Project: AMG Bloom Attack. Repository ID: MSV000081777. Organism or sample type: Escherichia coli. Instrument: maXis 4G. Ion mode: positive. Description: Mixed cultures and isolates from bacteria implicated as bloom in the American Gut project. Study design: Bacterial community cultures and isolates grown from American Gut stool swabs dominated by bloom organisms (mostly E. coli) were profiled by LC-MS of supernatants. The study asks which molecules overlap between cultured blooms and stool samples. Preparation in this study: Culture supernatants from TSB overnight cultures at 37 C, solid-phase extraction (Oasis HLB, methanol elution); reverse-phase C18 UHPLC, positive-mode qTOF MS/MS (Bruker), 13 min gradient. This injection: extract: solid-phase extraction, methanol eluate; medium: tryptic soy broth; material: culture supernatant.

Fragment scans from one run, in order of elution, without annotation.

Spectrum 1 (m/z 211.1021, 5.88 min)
**very strong (over 50%)** 211.102
**medium (5 to 20%)** 86.079
**weak (up to 5%)** 98.038 138.099 183.111 114.067 154.040 130.975 195.087 153.043 201.998 96.057 127.062 185.122

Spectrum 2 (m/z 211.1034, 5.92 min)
**very strong (over 50%)** 211.103
**medium (5 to 20%)** 86.079 154.046
**weak (up to 5%)** 183.111 114.065 87.080 99.044 98.041 153.035 155.047 138.101 110.055 110.037 156.111

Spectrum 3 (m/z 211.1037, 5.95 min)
**very strong (over 50%)** 211.103
**medium (5 to 20%)** 86.080 98.041 183.118
**weak (up to 5%)** 114.066 138.105 127.065 154.044 97.046 184.131 83.069 115.067 170.998 153.044

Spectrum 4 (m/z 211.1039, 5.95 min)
**very strong (over 50%)** 211.104
**medium (5 to 20%)** 86.079 183.114
**weak (up to 5%)** 138.102 98.040 154.048 193.038 114.066 96.063 99.044 136.068 87.084 192.065 110.073

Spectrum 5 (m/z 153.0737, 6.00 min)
**very strong (over 50%)** 153.075
**medium (5 to 20%)** 123.068 135.076 110.039
**weak (up to 5%)** 107.042

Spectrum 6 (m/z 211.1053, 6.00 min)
**very strong (over 50%)** 211.104
**strong (20 to 50%)** 86.079
**medium (5 to 20%)** 98.040 183.116
**weak (up to 5%)** 114.072 194.082 154.045 155.053 138.098 112.018 155.111 166.085 113.012 110.034

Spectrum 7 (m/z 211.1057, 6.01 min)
**very strong (over 50%)** 211.106
**medium (5 to 20%)** 138.101 183.117 98.041
**weak (up to 5%)** 154.043 86.079 87.082 98.018 140.111 175.045 155.124 81.052 147.073 83.070

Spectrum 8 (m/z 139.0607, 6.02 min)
**very strong (over 50%)** 139.061 121.053
**medium (5 to 20%)** 122.056 109.058 96.051 110.037 97.974 94.046 116.950 86.079

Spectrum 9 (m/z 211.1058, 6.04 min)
**very strong (over 50%)** 211.106
**medium (5 to 20%)** 86.080 98.041 183.116
**weak (up to 5%)** 153.043 169.049 138.100 114.073 154.045 122.065 102.958 114.887 130.979 185.127

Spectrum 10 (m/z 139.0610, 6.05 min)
**very strong (over 50%)** 139.062
**strong (20 to 50%)** 121.054
**medium (5 to 20%)** 108.038
**weak (up to 5%)** 96.024

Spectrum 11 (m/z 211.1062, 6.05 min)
**very strong (over 50%)** 211.107
**medium (5 to 20%)** 86.080 183.118 138.109
**weak (up to 5%)** 154.047 155.127 98.043 111.078 166.074 179.999 114.071 194.085 87.081 153.039

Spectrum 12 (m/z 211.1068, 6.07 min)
**very strong (over 50%)** 211.106
**strong (20 to 50%)** 86.080
**medium (5 to 20%)** 183.117 138.104 98.041
**weak (up to 5%)** 154.047 168.108 114.070 195.098 122.079 148.078 127.062 87.085 195.056
